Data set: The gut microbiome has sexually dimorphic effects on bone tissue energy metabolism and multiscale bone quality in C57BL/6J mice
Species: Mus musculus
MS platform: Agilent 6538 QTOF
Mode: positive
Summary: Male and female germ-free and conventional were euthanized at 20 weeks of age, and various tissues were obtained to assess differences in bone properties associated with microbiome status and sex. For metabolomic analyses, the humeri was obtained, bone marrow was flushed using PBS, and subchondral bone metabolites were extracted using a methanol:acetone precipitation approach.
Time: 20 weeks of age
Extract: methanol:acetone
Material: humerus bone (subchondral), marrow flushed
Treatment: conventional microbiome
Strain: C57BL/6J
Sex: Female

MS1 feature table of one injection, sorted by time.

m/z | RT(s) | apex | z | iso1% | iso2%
100.939 | 1274 | 3.1e3 | - | - | -
425.210 | 1275 | 2.1e3 | - | - | -
258.247 | 1275 | 1.3e3 | - | - | -
347.125 | 1275 | 1.1e3 | - | - | -
158.976 | 1276 | 2.7e3 | - | - | -
146.077 | 1276 | 1.8e3 | - | - | -
102.127 | 1276 | 1.3e3 | - | - | -
110.067 | 1276 | 1.3e3 | - | - | -
267.113 | 1276 | 1.2e3 | - | - | -
217.097 | 1278 | 4.0e3 | - | - | -
413.261 | 1278 | 3.3e3 | - | - | -
305.239 | 1278 | 1.5e3 | - | - | -
285.276 | 1279 | 3.7e3 | - | - | -
239.158 | 1279 | 1.0e3 | - | - | -
126.997 | 1279 | 9.4e2 | - | - | -
193.159 | 1279 | 9.3e2 | - | - | -
257.242 | 1281 | 4.4e3 | - | - | -
301.134 | 1281 | 2.2e3 | - | - | -
160.987 | 1282 | 1.1e3 | - | - | -
248.893 | 1283 | 9.8e2 | - | - | -
231.905 | 1283 | 9.8e2 | - | - | -
108.957 | 1285 | 1.5e3 | - | - | -
143.995 | 1285 | 1.5e3 | - | - | -
256.255 | 1285 | 7.8e2 | - | - | -
215.124 | 1286 | 1.8e3 | - | - | -
110.056 | 1286 | 1.5e3 | - | - | -
136.069 | 1287 | 1.7e3 | - | - | -
105.068 | 1287 | 1.1e3 | - | - | -
323.221 | 1287 | 1.1e3 | - | - | -
109.099 | 1289 | 1.3e3 | - | - | -
319.219 | 1289 | 7.3e2 | - | - | -
106.062 | 1289 | 6.9e2 | - | - | -
205.905 | 1291 | 1.3e3 | - | - | -
269.129 | 1291 | 1.2e3 | - | - | -
328.860 | 1291 | 1.1e3 | - | - | -
172.089 | 1291 | 8.7e2 | - | - | -
369.292 | 1291 | 8.1e2 | - | - | -
1559.919 | 1293 | 9.6e2 | - | - | -
138.101 | 1294 | 6.4e3 | - | - | -
116.106 | 1294 | 1.2e3 | - | - | -
